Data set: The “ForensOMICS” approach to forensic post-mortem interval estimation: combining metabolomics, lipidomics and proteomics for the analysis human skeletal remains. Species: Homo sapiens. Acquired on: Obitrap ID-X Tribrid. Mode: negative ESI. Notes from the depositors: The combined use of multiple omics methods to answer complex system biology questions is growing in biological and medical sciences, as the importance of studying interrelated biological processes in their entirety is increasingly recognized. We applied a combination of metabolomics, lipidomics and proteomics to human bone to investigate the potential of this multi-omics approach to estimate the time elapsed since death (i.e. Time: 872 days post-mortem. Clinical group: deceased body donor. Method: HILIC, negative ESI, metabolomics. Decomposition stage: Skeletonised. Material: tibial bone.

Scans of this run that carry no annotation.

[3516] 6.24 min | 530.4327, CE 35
84.0085; 1000
137.0068; 242
139.1572; 270
237.2215; 271
291.0642; 244
299.1664; 273
337.1167; 297
467.8450; 294

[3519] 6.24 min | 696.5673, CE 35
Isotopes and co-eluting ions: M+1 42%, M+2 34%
112.9852; 338
279.2306; 371
280.2347; 270
315.0106; 232
466.0096; 274
628.4609; 1000
696.5679; 448

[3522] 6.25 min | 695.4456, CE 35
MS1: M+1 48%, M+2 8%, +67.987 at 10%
112.9848; 536
115.9785; 136
233.7323; 130
279.2313; 937
281.1584; 117
310.3643; 140
494.3054; 145
627.4575; 1000
642.4182; 148

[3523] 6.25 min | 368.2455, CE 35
124.9609; 123
156.9981; 147
161.0185; 116
183.0501; 156
199.0444; 256
224.0759; 574
228.1574; 129
266.0121; 135
268.0656; 169
288.8849; 116
296.0969; 496
324.0918; 1000
326.8083; 147
341.0085; 125

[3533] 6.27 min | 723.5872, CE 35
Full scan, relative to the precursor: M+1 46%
176.8831; 890
188.1101; 885
224.9993; 910
291.7751; 862
324.9571; 875
325.1429; 873
396.9282; 911
505.9566; 1000
651.8004; 902

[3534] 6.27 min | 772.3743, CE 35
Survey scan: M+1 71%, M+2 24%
98.1363; 71
100.9329; 539
100.9359; 78
105.1434; 66
113.8775; 94
115.9199; 259
158.9746; 642
187.1951; 104
210.2245; 96
239.7877; 114
336.9582; 119
400.2456; 122
462.2841; 1000
547.1647; 124
594.3815; 911
676.7896; 142
726.4772; 517

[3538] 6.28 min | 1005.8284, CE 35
107.8732; 41
108.1453; 50
113.0415; 56
125.8980; 60
126.8658; 55
211.0141; 73
279.2314; 1000
286.7897; 75
545.5094; 77
559.4708; 537
570.3022; 74
730.3170; 100

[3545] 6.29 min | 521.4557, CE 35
112.9851; 1000
141.1875; 138
180.9724; 185
248.9593; 381
253.2169; 182
281.2476; 269
346.0005; 140
349.1348; 137
352.3444; 142
365.4163; 158
400.2138; 153
491.3888; 151
519.7749; 143
521.4563; 592

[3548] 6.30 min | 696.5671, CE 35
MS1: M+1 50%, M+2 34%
112.9849; 1000
279.2310; 947
280.2347; 880
327.4052; 426
466.1004; 384
580.2257; 471
628.4603; 813
647.6523; 498
696.5675; 730

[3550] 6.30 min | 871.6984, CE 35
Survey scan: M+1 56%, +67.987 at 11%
129.0200; 91
130.1255; 93
177.8378; 90
182.8200; 88
188.9121; 81
204.1257; 89
204.2072; 81
243.1950; 81
278.2973; 110
279.2311; 168
281.2472; 244
295.2269; 240
311.2220; 144
589.4447; 318
591.4603; 184
749.6902; 102
871.6996; 1000

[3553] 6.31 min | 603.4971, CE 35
132.0673; 283
148.8866; 277
184.9766; 287
204.1418; 266
241.2200; 279
265.1063; 281
279.2321; 401
281.2466; 359
309.2784; 1000
311.2210; 305
399.6635; 303
462.7846; 270
603.4995; 839

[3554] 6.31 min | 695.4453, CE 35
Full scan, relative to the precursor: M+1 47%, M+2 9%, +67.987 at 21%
112.9849; 405
156.0745; 101
279.2313; 1000
303.7363; 131
350.6859; 120
448.8670; 116
503.7625; 111
529.2194; 139
548.9485; 112
556.2331; 115
559.4673; 133
627.4578; 906

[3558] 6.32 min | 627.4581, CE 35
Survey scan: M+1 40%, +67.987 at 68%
89.9761; 46
102.0740; 50
170.9128; 46
192.1105; 44
192.9768; 59
277.2149; 72
279.2317; 1000
297.2408; 94
379.0339; 62
454.2151; 50
559.4709; 159
627.4589; 829

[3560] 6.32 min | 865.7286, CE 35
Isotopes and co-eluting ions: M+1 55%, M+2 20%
97.0175; 113
98.8941; 115
102.9139; 109
204.9443; 174
253.2161; 605
281.2470; 514
297.2413; 237
518.0366; 227
530.2486; 193
533.4554; 1000
749.1835; 214
773.1838; 243
819.5801; 264

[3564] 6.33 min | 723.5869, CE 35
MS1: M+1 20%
97.0425; 847
105.0781; 800
135.8548; 1000
140.0957; 812
164.8386; 783
195.2193; 767
241.9254; 771
333.0536; 879
347.7965; 906
404.3672; 784
446.3815; 951
536.6251; 843

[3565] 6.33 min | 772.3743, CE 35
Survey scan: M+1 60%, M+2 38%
93.1174; 47
100.9329; 412
104.9035; 51
115.9201; 166
117.9273; 65
130.8652; 55
158.9744; 371
182.9811; 81
257.8564; 79
385.9109; 84
462.2848; 598
480.2955; 87
594.3812; 1000
726.4774; 372

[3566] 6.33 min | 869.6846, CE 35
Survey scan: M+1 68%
103.1002; 121
103.9939; 123
109.1226; 106
175.9255; 176
185.1022; 159
279.2313; 294
281.2469; 432
293.2104; 469
311.2213; 342
441.2515; 221
448.4645; 191
869.6829; 1000

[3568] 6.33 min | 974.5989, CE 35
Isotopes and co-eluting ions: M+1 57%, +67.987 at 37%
99.8612; 94
100.0441; 127
109.1110; 125
112.9850; 360
137.9153; 143
197.8948; 191
383.2905; 199
860.6089; 1000
882.5818; 306
923.9257; 237

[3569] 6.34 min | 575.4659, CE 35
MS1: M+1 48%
105.0677; 102
157.0865; 215
161.1440; 130
211.1329; 1000
228.0411; 116
251.0305; 131
279.2316; 237
281.2471; 781
305.6953; 122
441.6578; 137
557.4191; 376

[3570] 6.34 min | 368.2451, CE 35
72.8870; 160
72.9589; 166
114.9513; 248
124.8344; 182
199.0448; 203
224.0760; 745
264.0344; 220
296.0959; 692
324.0918; 1000
335.8742; 195
335.8944; 202

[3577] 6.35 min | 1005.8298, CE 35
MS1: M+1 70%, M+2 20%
115.9666; 125
190.0908; 163
200.0599; 146
279.2312; 1000
352.2464; 159
425.0662; 178
559.4704; 532
786.0363; 190

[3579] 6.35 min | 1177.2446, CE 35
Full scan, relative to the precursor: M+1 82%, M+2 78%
138.9861; 566
189.9833; 588
266.9300; 574
408.8080; 1000
497.7758; 696
571.5450; 710
992.6829; 763
1073.5139; 781
1089.3640; 778
1089.4938; 743

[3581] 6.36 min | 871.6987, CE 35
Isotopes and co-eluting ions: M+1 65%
94.8807; 55
115.8562; 83
137.9373; 71
144.1245; 76
281.2467; 218
293.2110; 174
295.2260; 159
311.2206; 228
385.3006; 97
400.3636; 104
426.1489; 106
589.4429; 183
591.4637; 141
871.6987; 1000

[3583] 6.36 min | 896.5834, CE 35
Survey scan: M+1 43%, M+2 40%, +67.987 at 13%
109.1470; 61
116.0245; 78
126.8297; 86
141.0255; 94
146.0186; 97
147.1582; 95
213.2691; 110
253.7941; 111
373.7311; 125
613.2310; 126
636.3190; 119
662.9066; 137
860.6075; 837
881.1323; 118
896.5834; 1000

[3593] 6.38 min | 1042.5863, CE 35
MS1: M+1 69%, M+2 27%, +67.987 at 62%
111.8813; 253
112.9850; 1000
122.9978; 282
150.8751; 315
174.1628; 300
181.9821; 330
191.8842; 301
221.2571; 354
272.9495; 361
333.3564; 387
421.2622; 487
776.1838; 428
860.6074; 827

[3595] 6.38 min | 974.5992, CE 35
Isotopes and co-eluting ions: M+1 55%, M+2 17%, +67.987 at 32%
112.9849; 590
155.0019; 93
158.1713; 78
220.7735; 93
302.8784; 109
426.9122; 104
860.6066; 1000
882.5816; 326

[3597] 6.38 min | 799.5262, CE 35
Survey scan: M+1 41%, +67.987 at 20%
94.8690; 159
96.9594; 1000
96.9623; 183
108.9415; 193
112.9850; 311
127.1080; 265
135.1230; 214
189.1657; 293
211.1928; 293
247.1622; 265
317.7480; 299
353.1473; 264
426.3686; 357
469.0092; 314
489.8117; 298
519.1313; 294
563.8658; 323
598.8091; 312
663.4129; 461
799.5275; 461

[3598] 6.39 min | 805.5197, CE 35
102.9562; 84
194.9111; 40
233.8396; 44
405.4748; 41
627.5185; 1000
759.6150; 587

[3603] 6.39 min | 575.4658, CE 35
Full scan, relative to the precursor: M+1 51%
79.9225; 52
128.0582; 45
157.0864; 57
211.1328; 1000
281.2471; 776
333.3102; 47
557.4190; 93

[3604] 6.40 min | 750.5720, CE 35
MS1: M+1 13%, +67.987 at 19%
168.0421; 133
169.0454; 53
688.5443; 70
689.5479; 117
690.5507; 1000

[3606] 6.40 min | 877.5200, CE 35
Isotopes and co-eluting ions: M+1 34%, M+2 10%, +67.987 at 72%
114.0223; 40
115.1064; 47
118.9655; 81
119.0188; 49
146.9603; 546
174.9550; 1000
186.9768; 53
264.8877; 68
296.8543; 75
322.9628; 60
699.5583; 251
719.8203; 71
741.6059; 239
757.5211; 77
831.6555; 121

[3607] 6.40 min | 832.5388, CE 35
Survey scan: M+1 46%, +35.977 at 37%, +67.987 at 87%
100.9461; 249
102.9735; 223
125.9371; 222
129.9750; 663
161.1918; 293
230.7897; 367
253.2158; 672
281.2474; 868
321.2810; 373
533.4538; 898
688.5491; 952
786.4431; 1000

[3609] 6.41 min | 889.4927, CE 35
95.1107; 188
110.0239; 269
110.9753; 260
112.0798; 240
115.9613; 281
186.9280; 611
195.8005; 335
255.2592; 329
281.2466; 880
293.2096; 368
295.2264; 892
353.0482; 353
354.3757; 346
377.3034; 384
395.8131; 370
687.5417; 880
750.4537; 427
762.4297; 1000
773.5184; 379
821.5078; 794

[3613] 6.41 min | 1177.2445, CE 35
181.0250; 658
338.0003; 925
349.9443; 898
414.2941; 828
428.2719; 776
503.5856; 838
569.3589; 861
683.6637; 828
747.7100; 954
747.7871; 841
967.5109; 889
969.0259; 1000

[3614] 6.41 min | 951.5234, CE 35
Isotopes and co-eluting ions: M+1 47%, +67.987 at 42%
99.9582; 47
100.0049; 43
112.9849; 1000
127.1702; 59
180.9113; 96
180.9721; 123
248.8984; 112
248.9594; 270
353.4297; 95
385.2766; 90
389.4717; 75
530.6172; 93
592.6952; 76
917.2976; 89

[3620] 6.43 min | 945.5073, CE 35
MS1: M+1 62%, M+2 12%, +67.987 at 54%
146.9604; 354
174.9550; 1000
242.9420; 254
496.9630; 71
521.9940; 63
891.6462; 67

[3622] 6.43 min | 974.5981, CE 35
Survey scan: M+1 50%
103.9930; 338
104.8984; 294
112.9847; 420
126.8342; 357
142.0991; 427
337.3432; 529
502.8433; 592
581.5594; 555
639.2788; 637
860.6016; 1000

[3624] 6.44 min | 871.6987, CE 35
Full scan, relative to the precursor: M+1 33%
104.1181; 52
112.0915; 59
124.1326; 57
136.9165; 71
143.0976; 78
156.0057; 87
161.8389; 76
281.2471; 268
293.2104; 151
295.2266; 222
305.3229; 106
311.2212; 258
434.8555; 92
589.4448; 127
591.4600; 126
811.6286; 199
871.6984; 1000

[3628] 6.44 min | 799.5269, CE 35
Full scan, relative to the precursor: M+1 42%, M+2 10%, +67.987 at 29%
96.9594; 1000
96.9689; 143
159.8064; 43
174.8532; 51
182.1284; 51
295.8434; 48
338.6614; 51
381.9357; 56
687.5396; 115
716.6664; 57
799.5306; 453

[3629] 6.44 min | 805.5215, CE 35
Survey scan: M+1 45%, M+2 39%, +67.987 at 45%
102.9562; 295
223.2759; 40
507.8002; 42
627.5182; 1000
687.5424; 271
701.9474; 56
741.6033; 53
759.6146; 454

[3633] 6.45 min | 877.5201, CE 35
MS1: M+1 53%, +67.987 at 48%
118.9656; 53
146.9604; 497
174.9552; 1000
699.5600; 190
741.6068; 93
831.6581; 103

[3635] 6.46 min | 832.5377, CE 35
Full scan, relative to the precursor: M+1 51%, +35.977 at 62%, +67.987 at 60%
105.9276; 151
115.8392; 143
117.9355; 121
128.0729; 145
129.9749; 419
151.1926; 184
160.9424; 156
265.0850; 185
282.7219; 186
415.9926; 208
482.4744; 222
568.8427; 195
575.7609; 197
688.5453; 1000
786.4419; 563

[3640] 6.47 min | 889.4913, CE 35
108.9256; 246
109.9805; 230
110.9753; 397
117.0028; 289
121.1076; 260
180.8903; 372
225.9789; 368
311.2209; 436
390.2959; 447
620.5174; 453
633.1422; 491
687.5416; 1000
821.5067; 772
871.6968; 480

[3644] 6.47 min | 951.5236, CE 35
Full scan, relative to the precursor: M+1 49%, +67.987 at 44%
101.8763; 41
106.0386; 40
112.9850; 1000
172.8593; 65
174.8192; 78
176.1542; 63
180.9718; 191
181.0578; 69
182.0758; 67
248.9593; 202
434.2861; 79
657.4633; 83
684.1074; 74
818.1315; 84

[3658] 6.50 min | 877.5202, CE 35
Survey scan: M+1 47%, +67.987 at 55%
123.1533; 50
146.9603; 576
158.9120; 45
174.9550; 1000
207.7687; 45
221.1879; 53
239.1207; 56
260.0396; 52
291.9215; 66
311.6935; 52
677.8448; 74
699.5585; 312
741.6056; 241
831.6545; 245

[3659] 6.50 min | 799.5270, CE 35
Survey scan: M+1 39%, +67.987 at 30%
96.9594; 1000
98.9914; 45
105.0218; 48
116.8955; 57
232.1821; 79
350.8752; 88
385.8896; 83
396.8553; 90
565.5565; 93
799.5284; 459

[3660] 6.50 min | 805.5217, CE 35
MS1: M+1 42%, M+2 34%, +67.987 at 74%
102.9561; 214
168.0418; 40
273.9430; 44
298.7335; 44
310.9647; 48
532.5710; 47
627.5181; 1000
687.5415; 219
759.6149; 618

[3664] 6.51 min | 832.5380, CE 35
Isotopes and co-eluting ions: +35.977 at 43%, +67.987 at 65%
90.9531; 142
95.0743; 158
104.0790; 173
107.9510; 180
112.1345; 239
112.9847; 261
116.0108; 210
129.9747; 365
159.9626; 223
176.7882; 318
177.2258; 258
201.8756; 249
265.9901; 358
279.2299; 310
346.6673; 314
371.7396; 317
579.2157; 329
688.5468; 454
704.8527; 338
786.4449; 1000

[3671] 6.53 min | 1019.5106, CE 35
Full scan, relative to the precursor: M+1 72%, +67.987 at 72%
112.9850; 1000
118.9384; 217
126.1407; 217
128.9386; 213
142.8331; 239
145.0309; 227
194.0867; 274
244.0826; 333
248.9595; 732
407.4750; 324
602.7195; 334
610.9713; 282
683.9440; 317
819.6580; 323

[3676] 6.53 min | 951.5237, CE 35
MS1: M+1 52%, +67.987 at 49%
104.0191; 93
106.8911; 101
107.0313; 97
112.8652; 125
112.9849; 1000
146.9668; 155
248.9584; 242
250.0773; 165
266.1289; 174
335.6554; 217
449.2508; 166
693.1179; 266
694.5231; 182
750.3261; 223
908.2296; 221

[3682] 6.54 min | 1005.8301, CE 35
136.0452; 42
164.2009; 40
190.0695; 47
203.1695; 49
238.9948; 46
241.8846; 53
247.7421; 59
277.2159; 60
279.2315; 1000
281.2469; 168
297.2417; 135
485.8661; 49
532.6763; 52
536.4245; 57
559.4710; 754

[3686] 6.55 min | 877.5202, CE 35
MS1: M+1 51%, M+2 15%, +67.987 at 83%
92.9586; 110
93.0356; 102
100.9330; 208
104.8899; 150
132.1404; 162
145.0733; 177
146.9603; 409
149.8949; 173
155.9713; 210
174.9550; 794
226.0428; 185
247.0820; 247
297.2009; 198
375.6635; 268
475.4787; 212
513.9740; 247
579.6439; 220
699.5568; 1000
741.6062; 312
831.6565; 494
872.6772; 234

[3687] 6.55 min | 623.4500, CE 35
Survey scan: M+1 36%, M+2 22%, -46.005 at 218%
79.9990; 844
84.9926; 813
164.1444; 825
166.0877; 829
414.0504; 1000
586.5387; 892

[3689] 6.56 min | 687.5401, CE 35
103.9247; 522
113.0838; 517
166.8630; 451
210.8279; 502
264.7039; 548
268.1077; 527
282.1585; 499
509.3207; 492
532.8345; 574
584.0298; 580
641.4214; 1000

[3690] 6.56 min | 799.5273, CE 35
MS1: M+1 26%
90.0944; 341
96.9594; 1000
105.8609; 504
112.9847; 547
184.8483; 631
428.1009; 811
435.9344; 782
455.4539; 727
520.3829; 790
781.1533; 833

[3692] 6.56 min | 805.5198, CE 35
189.9916; 44
248.9703; 45
369.8247; 50
383.0734; 45
475.8478; 45
483.4892; 41
491.7320; 45
627.5184; 1000
687.5416; 48
759.6154; 405

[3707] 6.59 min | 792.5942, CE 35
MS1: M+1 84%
95.0268; 541
99.0604; 536
116.0922; 518
119.8699; 587
126.9471; 558
170.1986; 625
185.8004; 644
244.9919; 755
290.7962; 978
355.2554; 1000
379.3952; 958
385.6988; 725
409.2430; 779
456.0417; 933
647.2932; 850

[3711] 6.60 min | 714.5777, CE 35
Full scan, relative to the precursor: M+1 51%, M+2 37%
216.2327; 185
219.2544; 182
451.5305; 188
459.4046; 187
563.6326; 180
631.6655; 186
660.5966; 574
680.5085; 184
714.5826; 1000

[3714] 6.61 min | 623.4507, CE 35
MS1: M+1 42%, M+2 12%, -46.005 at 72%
109.1634; 62
115.6371; 56
120.7240; 58
121.4038; 60
134.4015; 57
136.2592; 54
153.2778; 63
156.4489; 61
171.1017; 79
173.4070; 1000
200.5063; 57

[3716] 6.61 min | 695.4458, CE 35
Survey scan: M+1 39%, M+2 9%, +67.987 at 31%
112.9849; 545
140.9948; 82
186.9040; 86
277.2158; 185
279.2312; 342
281.2469; 653
298.9995; 92
313.1220; 83
559.4708; 120
608.8289; 87
627.4578; 1000

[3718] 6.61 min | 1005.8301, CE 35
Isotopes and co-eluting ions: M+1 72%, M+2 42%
103.0727; 58
107.1156; 55
136.8905; 79
152.0653; 71
164.8685; 93
175.8269; 90
240.1551; 104
260.2261; 109
277.2164; 319
279.2314; 520
281.2470; 927
409.7474; 108
515.9332; 101
559.4711; 1000
822.9514; 122
894.9652; 118
900.3080; 127

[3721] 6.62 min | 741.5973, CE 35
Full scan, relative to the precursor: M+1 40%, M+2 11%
91.0198; 236
119.0669; 280
127.1018; 333
194.9870; 368
578.4031; 392
673.4522; 1000

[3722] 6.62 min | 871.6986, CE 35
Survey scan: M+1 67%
94.8715; 66
141.8972; 103
153.1220; 98
222.0331; 145
279.2312; 172
281.2463; 289
311.2219; 329
517.9014; 148
589.4460; 301
591.4611; 248
627.8853; 158
666.0002; 150
871.6993; 1000
